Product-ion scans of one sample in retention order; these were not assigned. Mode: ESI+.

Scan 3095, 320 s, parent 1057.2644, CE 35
- INTENSE [above 50% of base peak]: 1057.261
- MODERATE [10-50%]: 593.321,593.822,1052.473,1054.133,1051.438
- FAINT [below 10%]: 1055.266,691.383,1053.336,691.882,594.322,1052.596,1053.994,1048.878,828.470,1051.261,1035.112,503.942,1050.553

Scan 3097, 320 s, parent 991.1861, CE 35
- INTENSE [above 50% of base peak]: 991.192,593.321
- MODERATE [10-50%]: 593.823,988.814,691.883,691.382,986.315,989.327,988.952,428.234,594.323,988.556
- FAINT [below 10%]: 987.572,987.685,987.435,715.387,358.173,828.470

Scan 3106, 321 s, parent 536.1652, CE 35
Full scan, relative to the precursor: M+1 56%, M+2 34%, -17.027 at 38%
- INTENSE [above 50% of base peak]: 299.062
- MODERATE [10-50%]: 281.051,503.108,149.045,344.977,415.038,167.055,73.047
- FAINT [below 10%]: 359.029,519.139,91.057,239.095,283.031,536.166,223.064,221.084,225.042,285.009,427.710,213.063,140.956,105.023,122.878

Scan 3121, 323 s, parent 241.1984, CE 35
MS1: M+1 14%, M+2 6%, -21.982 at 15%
- INTENSE [above 50% of base peak]: 93.037,75.026
- MODERATE [10-50%]: 241.199
- FAINT [below 10%]: 115.057,213.167,199.997,69.070,173.199,174.923,233.139,81.070,84.052,133.971

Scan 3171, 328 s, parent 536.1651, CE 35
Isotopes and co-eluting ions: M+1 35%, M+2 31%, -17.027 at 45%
- INTENSE [above 50% of base peak]: 299.062
- MODERATE [10-50%]: 149.045,281.051,415.038,503.109,167.055,344.977
- FAINT [below 10%]: 73.047,359.029,519.140,91.057,283.031,225.043,221.084,239.096,223.064,341.018,198.076,400.883,354.884,152.945,189.990,106.970

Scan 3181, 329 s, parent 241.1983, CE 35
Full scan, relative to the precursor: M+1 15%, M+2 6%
- INTENSE [above 50% of base peak]: 93.037,75.026
- MODERATE [10-50%]: 241.199
- FAINT [below 10%]: 115.057,213.167,95.085,129.072,116.053,210.791,139.006,117.144,59.031,121.141,117.048

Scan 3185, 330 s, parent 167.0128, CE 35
- INTENSE [above 50% of base peak]: 84.960,121.084
- MODERATE [10-50%]: 102.970,104.058,56.965
- FAINT [below 10%]: 79.054,125.986,107.085,93.070,109.065,120.981,94.073,143.997,149.096

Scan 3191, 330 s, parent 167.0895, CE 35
- INTENSE [above 50% of base peak]: 84.960,121.084
- MODERATE [10-50%]: 102.970,104.058,56.965
- FAINT [below 10%]: 107.085,125.986,79.054,149.045,109.065,143.997,93.070,95.049,120.981,94.073,149.096

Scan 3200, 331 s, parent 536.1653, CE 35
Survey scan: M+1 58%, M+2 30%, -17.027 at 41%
- INTENSE [above 50% of base peak]: 299.062
- MODERATE [10-50%]: 149.045,281.051,167.055,503.108,344.977,415.038
- FAINT [below 10%]: 359.029,91.057,73.047,225.043,519.140,283.031,536.167,239.096,221.085,223.064,167.943,240.274,114.047,193.191,164.165,190.890

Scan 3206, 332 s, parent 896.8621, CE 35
- INTENSE [above 50% of base peak]: 896.865
- MODERATE [10-50%]: 643.364
- FAINT [below 10%]: 643.866,895.362,894.064,893.369,895.056,865.412,893.264,892.164,893.567,868.727,881.275,694.983,893.466,886.742,891.854,892.359,838.430,892.071,892.459,892.868,889.364,672.379,859.178,889.775,892.744

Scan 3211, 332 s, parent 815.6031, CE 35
- INTENSE [above 50% of base peak]: 815.605
- MODERATE [10-50%]: 643.362,717.713
- FAINT [below 10%]: 813.966,717.376,718.049,695.584,644.365,790.689,178.284,811.058,643.864,646.568,813.232,709.787,787.185,600.302,790.938,811.410,813.418

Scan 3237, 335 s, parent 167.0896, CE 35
- INTENSE [above 50% of base peak]: 121.084,84.960
- MODERATE [10-50%]: 104.058
- FAINT [below 10%]: 102.970,56.965,79.054,167.090,94.073,125.986,107.085

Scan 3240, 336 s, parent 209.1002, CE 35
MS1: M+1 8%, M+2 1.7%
- INTENSE [above 50% of base peak]: 121.084
- MODERATE [10-50%]: 167.090
- FAINT [below 10%]: 163.095,104.058

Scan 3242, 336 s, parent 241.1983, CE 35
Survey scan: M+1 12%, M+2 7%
- INTENSE [above 50% of base peak]: 93.037,75.026
- MODERATE [10-50%]: 241.199
- FAINT [below 10%]: 115.057,213.167,95.085,77.042,91.054,89.061,119.052,195.077,186.155

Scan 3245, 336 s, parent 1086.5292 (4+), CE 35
- INTENSE [above 50% of base peak]: 1222.947,1222.613
- MODERATE [10-50%]: 1223.281,1222.278,178.281,661.284,1190.596,1223.612,178.291
- FAINT [below 10%]: 1190.932,392.146,1190.263,562.214,662.286,1184.930,364.150,1086.524,178.298,1184.597,1255.962,679.294,461.168,1257.596,1216.942,544.204,1289.659,1157.576,659.308

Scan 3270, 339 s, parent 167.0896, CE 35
- INTENSE [above 50% of base peak]: 84.960,121.084
- MODERATE [10-50%]: 102.970,104.058,56.965
- FAINT [below 10%]: 125.986,107.085,79.054,120.981,109.065,95.049,143.997,167.090,81.033

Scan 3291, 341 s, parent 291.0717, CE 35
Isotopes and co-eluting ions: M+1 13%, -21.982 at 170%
- INTENSE [above 50% of base peak]: 291.072
- FAINT [below 10%]: 249.216,107.081

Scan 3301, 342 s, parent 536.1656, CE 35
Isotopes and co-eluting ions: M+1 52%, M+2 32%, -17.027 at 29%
- INTENSE [above 50% of base peak]: 299.062
- MODERATE [10-50%]: 281.051,503.109,149.045,415.037,344.977,167.055,73.047,519.140
- FAINT [below 10%]: 359.029,283.031,91.057,239.095,225.044,221.085,536.165,223.064,326.966,267.000,341.019,75.909,218.835,262.941

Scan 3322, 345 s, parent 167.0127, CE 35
- INTENSE [above 50% of base peak]: 84.960,121.084
- MODERATE [10-50%]: 102.970,104.058,56.965
- FAINT [below 10%]: 79.054,107.086,120.981,109.065,125.986,93.070,149.096,81.070

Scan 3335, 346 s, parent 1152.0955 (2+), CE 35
- INTENSE [above 50% of base peak]: 1152.096,178.284
- MODERATE [10-50%]: 1086.570,1030.030,1086.062,1029.528,1453.761,1143.584,879.505,1087.070,1180.632,1338.743,1112.964,1030.528,1287.280,1021.030,1077.566,1454.770
- FAINT [below 10%]: 1185.136,1016.038,1124.393,1600.826,994.508,1339.738,1137.677,393.224,857.945,1150.139

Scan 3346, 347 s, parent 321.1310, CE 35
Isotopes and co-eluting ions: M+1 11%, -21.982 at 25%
- INTENSE [above 50% of base peak]: 321.131
- FAINT [below 10%]: 260.918,134.960,229.768,241.893

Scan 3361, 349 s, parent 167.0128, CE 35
- INTENSE [above 50% of base peak]: 84.960,121.084
- MODERATE [10-50%]: 102.970,56.965
- FAINT [below 10%]: 104.058,107.085,79.054,125.986,93.070,149.096,109.065,91.054,120.981

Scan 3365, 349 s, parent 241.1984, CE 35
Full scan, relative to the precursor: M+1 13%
- INTENSE [above 50% of base peak]: 93.037,75.026
- MODERATE [10-50%]: 241.199,115.057
- FAINT [below 10%]: 213.167,119.052,55.054,135.000,206.942,200.918

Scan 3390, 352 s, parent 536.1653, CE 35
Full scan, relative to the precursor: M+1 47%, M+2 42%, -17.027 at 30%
- INTENSE [above 50% of base peak]: 299.062
- MODERATE [10-50%]: 281.051,149.045,503.109,415.038,344.977,167.055,359.029,73.047
- FAINT [below 10%]: 519.140,283.031,91.057,239.095,536.167,225.043,341.019,221.084,265.020,223.065,262.811,230.152,135.917,104.898,496.414,195.164

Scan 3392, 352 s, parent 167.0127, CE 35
- INTENSE [above 50% of base peak]: 84.960
- MODERATE [10-50%]: 121.084,102.970,56.965
- FAINT [below 10%]: 104.058,107.085,125.986,109.065,79.054,93.070,120.981,143.997,149.096

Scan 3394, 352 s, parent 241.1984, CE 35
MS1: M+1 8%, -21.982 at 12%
- INTENSE [above 50% of base peak]: 93.036,75.026
- MODERATE [10-50%]: 241.198
- FAINT [below 10%]: 116.052,223.115,115.057,119.052,213.167,143.180,95.016,123.081,56.079

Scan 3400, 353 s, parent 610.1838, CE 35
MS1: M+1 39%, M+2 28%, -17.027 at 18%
- INTENSE [above 50% of base peak]: 355.071
- MODERATE [10-50%]: 285.010,299.062,221.085,610.186,91.057,149.045,239.096,418.997,281.051,373.667,238.829,265.849,204.950
- FAINT [below 10%]: 375.693,316.817,295.150

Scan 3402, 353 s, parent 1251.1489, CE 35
- INTENSE [above 50% of base peak]: 1251.159
- MODERATE [10-50%]: 1249.471,1244.147,999.544,225.099,1246.875,1217.014,1247.367,178.284,1249.172,1246.229,1238.537,1242.748
- FAINT [below 10%]: 1242.595,1244.895,1242.131,1239.050,1240.020,1239.853,1243.772,1245.658,1248.232

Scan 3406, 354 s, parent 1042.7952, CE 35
- INTENSE [above 50% of base peak]: 1042.799,178.286
- MODERATE [10-50%]: 999.538,1039.378,1000.548,1038.554,1037.460,1037.002,1041.215,1038.209,1039.883,1030.104,1040.881
- FAINT [below 10%]: 1035.207,1021.425,1032.786,1038.865,1037.176

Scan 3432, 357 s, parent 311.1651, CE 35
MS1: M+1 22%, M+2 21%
- INTENSE [above 50% of base peak]: 311.165
- MODERATE [10-50%]: 149.617,149.626,149.635,149.608
- FAINT [below 10%]: 149.643,149.600,178.289,178.281,167.693,137.775,150.635,149.667,149.584,149.651,149.592,77.730,67.033

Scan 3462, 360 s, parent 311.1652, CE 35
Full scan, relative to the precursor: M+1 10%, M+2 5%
- INTENSE [above 50% of base peak]: 311.165
- FAINT [below 10%]: 288.043,97.916,150.107,109.093

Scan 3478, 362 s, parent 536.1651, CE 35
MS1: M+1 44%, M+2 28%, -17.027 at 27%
- INTENSE [above 50% of base peak]: 299.062
- MODERATE [10-50%]: 281.051,149.045,503.108,415.037,167.055,344.977,359.029
- FAINT [below 10%]: 519.140,91.057,73.047,239.095,536.165,283.030,223.064,221.085,225.043,341.017,498.584,325.023,285.010,91.049,221.037,268.712,343.034,180.159,75.019

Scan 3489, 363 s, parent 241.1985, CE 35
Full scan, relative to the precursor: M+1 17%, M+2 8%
- INTENSE [above 50% of base peak]: 93.037,75.026
- MODERATE [10-50%]: 241.199
- FAINT [below 10%]: 115.057,213.167,83.086,223.116,132.048,199.997,188.094,79.054,199.051,213.268,141.074,85.979

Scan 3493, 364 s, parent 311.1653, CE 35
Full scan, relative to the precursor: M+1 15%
- INTENSE [above 50% of base peak]: 311.165
- FAINT [below 10%]: 136.062,199.907,105.140,289.326,108.960

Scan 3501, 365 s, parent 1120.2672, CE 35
- INTENSE [above 50% of base peak]: 244.093,178.288,1109.544,319.199,1109.746,1117.413,357.142,1084.521
- MODERATE [10-50%]: 955.477,709.340,470.226,357.178

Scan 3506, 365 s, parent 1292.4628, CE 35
- INTENSE [above 50% of base peak]: 1292.472
- MODERATE [10-50%]: 1207.186,1206.985,1206.785,1207.383,178.285,1207.586,244.093,1206.585,1247.866,1109.543,1109.744,1247.613,1247.364,1165.576,1265.123,1265.375

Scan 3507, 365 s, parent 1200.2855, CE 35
- INTENSE [above 50% of base peak]: 178.285,1165.576,244.094,1165.826,1196.567,1166.078,1109.543,1165.330,1196.800,1197.159,357.142

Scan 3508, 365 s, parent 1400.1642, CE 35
- INTENSE [above 50% of base peak]: 1206.984,1206.783,1207.384,1207.183,1297.632,1206.582,1396.176
- MODERATE [10-50%]: 1247.614,1247.362,1297.381,1297.135,1386.673,1386.933,1297.881,1207.584,1325.651,1357.918,244.093,1387.179,1158.365,1247.864,1325.899,1165.575,1326.153,1386.427

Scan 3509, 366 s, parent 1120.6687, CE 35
- INTENSE [above 50% of base peak]: 244.093,1117.341,1084.522,1109.347,1109.540,955.477,357.142,1117.464,1120.679,709.341,1118.860

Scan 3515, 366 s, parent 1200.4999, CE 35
- INTENSE [above 50% of base peak]: 178.287,1165.577,244.094,1197.304,1198.794,1195.131,1165.829
- MODERATE [10-50%]: 1196.234,1158.363,357.142,1166.078,1165.327

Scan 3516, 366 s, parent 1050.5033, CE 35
- INTENSE [above 50% of base peak]: 1050.495,244.094
- MODERATE [10-50%]: 357.142,1038.500,955.479,319.199,709.341,470.226,1046.822,808.410,1045.927,1048.941,972.281,1046.960,1012.301,1048.017

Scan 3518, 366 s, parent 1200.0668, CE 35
- INTENSE [above 50% of base peak]: 1165.830,244.093,1158.570,1165.324,1165.574,1196.570,1109.741,1166.079,1197.213

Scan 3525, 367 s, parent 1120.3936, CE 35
- INTENSE [above 50% of base peak]: 1120.405
- MODERATE [10-50%]: 244.093,357.141,470.226,1116.605,178.288,1116.816,1116.350,1109.544,1038.300,1115.775,1084.522,1109.340

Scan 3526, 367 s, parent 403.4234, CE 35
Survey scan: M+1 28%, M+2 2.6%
- INTENSE [above 50% of base peak]: 202.217
- MODERATE [10-50%]: 142.159

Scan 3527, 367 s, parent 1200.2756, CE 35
- INTENSE [above 50% of base peak]: 1200.288
- MODERATE [10-50%]: 1197.004,244.093,1165.326,1196.782,1165.576,1194.567,1165.832,1109.543,357.142,1194.794

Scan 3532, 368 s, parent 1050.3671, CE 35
- INTENSE [above 50% of base peak]: 1046.696,244.093,1045.490,1045.864
- MODERATE [10-50%]: 955.476,1045.278,1048.768,994.287,994.690,319.199,357.141,709.341,1047.615,1048.274,1046.998,1042.997,963.477,470.224

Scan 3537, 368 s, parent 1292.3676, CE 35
- INTENSE [above 50% of base peak]: 1206.986,1207.183,1207.383,1247.614,1286.624,1206.783
- MODERATE [10-50%]: 244.094,1247.365,1165.577,1247.866,1247.115,1289.728,1289.088,1166.077,1158.570

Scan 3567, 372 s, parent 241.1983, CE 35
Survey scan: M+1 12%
- INTENSE [above 50% of base peak]: 93.036,75.026
- MODERATE [10-50%]: 241.199
- FAINT [below 10%]: 115.057,213.167,81.070,129.073,67.054,232.191,59.031

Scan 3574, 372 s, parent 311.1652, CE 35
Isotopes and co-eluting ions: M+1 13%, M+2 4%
- INTENSE [above 50% of base peak]: 311.165
- FAINT [below 10%]: 237.110,123.042,195.099,221.114,78.874,89.111

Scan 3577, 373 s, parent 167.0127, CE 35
- INTENSE [above 50% of base peak]: 84.960
- MODERATE [10-50%]: 121.084,102.970,56.965
- FAINT [below 10%]: 104.057,107.085,120.981,125.986,79.054,109.065,143.997,149.096,93.070

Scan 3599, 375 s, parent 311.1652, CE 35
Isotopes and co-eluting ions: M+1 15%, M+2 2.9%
- INTENSE [above 50% of base peak]: 311.165
- FAINT [below 10%]: 293.154,237.111,136.062,168.057,265.080,187.799,115.033

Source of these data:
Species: Homo sapiens
Acquired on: Thermo Orbitrap Fusion Lumos Tribrid
Clinical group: leukemia
Method: reversed-phase positive mode
Material: pre-infusion CD19 CAR-T cells
Run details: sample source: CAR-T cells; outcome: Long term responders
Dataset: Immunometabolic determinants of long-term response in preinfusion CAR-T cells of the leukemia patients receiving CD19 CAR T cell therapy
